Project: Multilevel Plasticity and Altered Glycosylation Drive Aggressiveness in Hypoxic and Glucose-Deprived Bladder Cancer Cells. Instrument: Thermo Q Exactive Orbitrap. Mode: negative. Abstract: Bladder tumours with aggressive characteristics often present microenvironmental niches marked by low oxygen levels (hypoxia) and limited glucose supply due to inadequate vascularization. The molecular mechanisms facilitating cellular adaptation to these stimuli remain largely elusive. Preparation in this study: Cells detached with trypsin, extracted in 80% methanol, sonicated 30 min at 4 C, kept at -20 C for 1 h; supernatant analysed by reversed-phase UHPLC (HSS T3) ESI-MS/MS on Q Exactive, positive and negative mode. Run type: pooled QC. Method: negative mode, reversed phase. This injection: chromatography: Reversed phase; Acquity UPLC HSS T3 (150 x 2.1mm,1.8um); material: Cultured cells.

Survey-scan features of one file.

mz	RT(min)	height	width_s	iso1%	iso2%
255.234	0.19	1.3e5	45	-	-
318.799	0.19	6.7e4	28	-	-
208.961	0.19	5.6e4	21	-	-
219.863	0.21	1.4e5	41	-	-
155.026	0.21	1.2e5	46	-	-
327.878	0.21	6.2e4	13	-	-
92.919	0.21	6.0e4	11	-	-
325.890	0.21	4.7e4	13	-	-
300.891	0.24	2.6e5	38	-	-
257.902	0.24	2.4e5	39	-	-
299.883	0.24	2.2e5	40	-	-
147.941	0.24	1.3e5	43	-	-
225.909	0.24	8.0e4	38	-	-
309.869	0.24	7.0e4	12	-	-
226.913	0.24	6.5e4	26	-	-
190.935	0.24	6.4e4	30	-	-
183.102	0.24	5.5e4	12	-	-
343.823	0.26	1.6e5	38	-	-
317.823	0.26	9.3e4	36	-	-
294.886	0.26	7.6e4	29	-	-
194.905	0.28	3.3e5	40	-	-
198.936	0.28	1.3e5	42	-	-
323.859	0.28	9.2e4	39	-	-
152.035	0.28	6.8e4	28	-	-
338.833	0.28	5.9e4	20	-	-
283.853	0.28	5.8e4	19	-	-
205.923	0.30	1.5e5	42	-	-
296.865	0.30	7.0e4	21	-	-
445.813	0.30	6.3e4	32	-	-
212.916	0.32	7.4e4	35	-	-
174.964	0.32	7.2e4	14	-	-
242.917	0.32	6.6e4	18	-	-
469.799	0.32	6.1e4	24	-	-
207.941	0.32	6.0e4	17	-	-
567.772	0.32	5.9e4	24	-	-
97.011	0.35	1.1e5	43	-	-
178.953	0.37	1.2e5	15	-	-
231.883	0.37	9.9e4	40	-	-
178.923	0.37	5.9e4	11	-	-
128.959	0.37	5.6e4	11	-	-
322.892	0.37	5.1e4	13	-	-
341.867	0.39	1.3e5	40	-	-
308.899	0.39	6.1e4	34	-	-
391.791	0.39	4.7e4	7	-	-
322.852	0.41	6.2e4	34	-	-
424.819	0.41	5.9e4	13	-	-
440.816	0.41	5.0e4	13	-	-
196.921	0.43	6.6e4	39	-	-
174.963	0.43	6.5e4	9	-	-
341.849	0.46	1.3e5	40	-	-
358.974	0.46	6.5e4	33	-	-
247.886	0.46	5.8e4	8	-	-
185.118	0.46	5.6e4	13	-	-
288.807	0.46	5.3e4	21	-	-
374.830	0.46	5.2e4	13	-	-
178.916	0.48	3.7e5	42	-	-
370.870	0.48	2.8e5	38	-	-
195.888	0.48	1.8e5	41	-	-
203.937	0.48	1.2e5	40	-	-
336.893	0.48	8.3e4	15	-	-
184.876	0.48	7.4e4	36	-	-
397.857	0.48	7.0e4	32	-	-
454.806	0.48	6.4e4	21	-	-
310.872	0.48	6.3e4	15	-	-
271.888	0.48	6.2e4	13	-	-
316.872	0.48	6.0e4	13	-	-
341.819	0.48	4.9e4	9	-	-
295.833	0.50	7.1e4	15	-	-
295.894	0.50	6.2e4	7	-	-
252.904	0.50	4.9e4	11	-	-
242.908	0.52	7.6e4	33	-	-
115.920	0.52	5.4e4	8	-	-
230.883	0.54	2.2e5	40	-	-
148.967	0.54	6.0e4	16	-	-
233.880	0.54	5.8e4	12	-	-
154.947	0.54	5.0e4	8	-	-
168.949	0.57	3.2e5	38	-	-
357.840	0.57	1.9e5	39	-	-
367.787	0.57	1.1e5	37	-	-
232.879	0.57	8.1e4	39	-	-
435.821	0.57	6.8e4	22	-	-
464.823	0.57	6.6e4	20	-	-
161.925	0.59	4.5e5	42	-	-
240.903	0.59	4.4e5	40	-	-
170.884	0.59	3.3e5	40	-	-
140.985	0.59	3.1e5	42	-	-
213.883	0.59	2.6e5	40	-	-
308.875	0.59	1.8e5	40	-	-
213.875	0.59	1.2e5	42	-	-
223.912	0.61	4.1e5	40	-	-
130.991	0.61	3.5e5	41	-	-
215.880	0.61	2.3e5	40	-	-
125.898	0.61	2.2e5	41	-	-
198.890	0.61	1.2e5	40	-	-
151.904	0.61	7.5e4	39	-	-
456.755	0.61	5.3e4	5	-	-
213.888	0.63	4.4e5	42	-	-
234.856	0.63	2.0e5	40	-	-
310.895	0.63	1.7e5	5	-	-
179.922	0.63	8.8e4	39	-	-
120.898	0.63	6.7e4	8	-	-
289.950	0.65	5.5e5	5	-	-
164.935	0.65	5.5e5	5	-	-
304.910	0.65	5.4e5	5	28	-
306.939	0.65	4.3e5	5	-	-
293.905	0.65	3.7e5	7	-	-
305.927	0.65	3.6e5	7	-	-
321.900	0.65	3.2e5	7	-	-
236.969	0.65	3.0e5	5	-	-
150.946	0.65	2.9e5	5	-	-
434.868	0.65	2.6e5	7	-	-
292.898	0.65	2.6e5	7	-	-
354.893	0.65	2.5e5	7	-	-
303.913	0.65	2.2e5	7	-	-
208.961	0.65	2.1e5	5	-	-
265.878	0.65	2.1e5	11	-	-
266.886	0.65	2.0e5	7	-	-
325.890	0.65	1.9e5	4	-	-
177.966	0.65	1.8e5	7	-	-
294.880	0.65	1.7e5	7	-	-
320.902	0.65	1.6e5	8	-	-
405.865	0.65	1.6e5	7	-	-
210.941	0.65	1.5e5	5	-	-
421.841	0.65	1.5e5	40	-	-
221.843	0.65	1.3e5	42	-	-
311.871	0.65	1.1e5	9	-	-
337.893	0.65	1.1e5	15	-	-
353.896	0.65	1.1e5	9	-	-
267.875	0.65	8.6e4	5	-	-
246.865	0.65	6.8e4	25	-	-
136.872	0.68	4.7e5	5	-	-
154.932	0.68	1.5e5	5	-	-
198.923	0.68	1.1e5	5	-	-
151.896	0.68	1.1e5	41	-	-
247.924	0.70	3.4e5	6	-	-
343.895	0.70	2.9e5	4	-	-
259.934	0.70	2.2e5	5	-	-
275.918	0.70	1.7e5	8	-	-
433.877	0.72	5.6e5	4	-	-
297.901	0.72	5.5e5	4	-	-
197.963	0.72	4.9e5	4	-	-
325.907	0.72	4.4e5	5	-	-
257.920	0.72	4.0e5	5	-	-
122.987	0.72	3.5e5	8	-	-
343.907	0.72	3.3e5	4	-	-
281.074	0.72	2.9e5	5	-	-
218.971	0.72	2.5e5	6	-	-
157.011	0.72	2.1e5	5	-	-
386.941	0.74	4.3e5	8	-	-
190.975	0.74	2.3e5	5	-	-
342.878	0.74	2.2e5	5	-	-
131.082	0.74	1.3e5	5	-	-
537.887	0.76	5.2e5	5	-	-
173.104	0.76	5.0e5	6	-	-
113.980	0.76	4.8e5	5	-	-
241.092	0.76	3.5e5	5	-	-
280.909	0.76	3.1e5	4	-	-
256.921	0.76	2.2e5	4	-	-
154.062	0.78	3.7e5	9	-	-
104.953	0.78	3.5e5	8	-	-
306.889	0.78	3.4e5	5	-	-
130.050	0.80	4.7e5	5	-	-
140.011	0.80	4.7e5	7	-	-
333.060	0.80	3.3e5	7	-	-
312.834	0.82	5.5e5	3	-	-
296.851	0.82	5.4e5	5	-	-
277.034	0.82	5.3e5	6	-	-
126.002	0.82	4.9e5	5	-	-
232.902	0.82	4.3e5	6	-	-
202.802	0.82	4.2e5	10	-	-
298.857	0.82	4.2e5	6	-	-
172.899	0.82	4.1e5	5	-	-
358.861	0.82	4.0e5	5	-	-
385.955	0.82	4.0e5	5	-	-
377.087	0.82	3.7e5	3	-	-
416.821	0.82	3.2e5	6	-	-
289.034	0.82	3.0e5	12	-	-
128.891	0.82	2.9e5	6	-	-
199.812	0.82	2.9e5	13	-	-
394.837	0.82	2.7e5	5	-	-
195.823	0.82	2.6e5	20	-	-
256.877	0.82	2.5e5	6	-	-
292.849	0.82	2.5e5	6	-	-
298.847	0.82	2.4e5	10	-	-
348.811	0.82	2.4e5	12	-	-
138.914	0.82	2.4e5	6	-	-
250.861	0.82	2.3e5	6	-	-
348.945	0.82	2.2e5	8	-	-
159.845	0.84	5.4e5	20	-	-
336.888	0.84	4.4e5	5	-	-
245.044	0.84	4.3e5	7	-	-
276.866	0.84	4.0e5	15	-	-
348.962	0.84	3.9e5	10	-	-
223.832	0.84	3.7e5	8	-	-
276.885	0.84	3.7e5	5	-	-
261.806	0.84	3.7e5	8	-	-
352.853	0.84	3.5e5	6	-	-
110.984	0.84	3.3e5	10	-	-
399.986	0.84	3.3e5	5	-	-
98.973	0.84	3.2e5	12	-	-
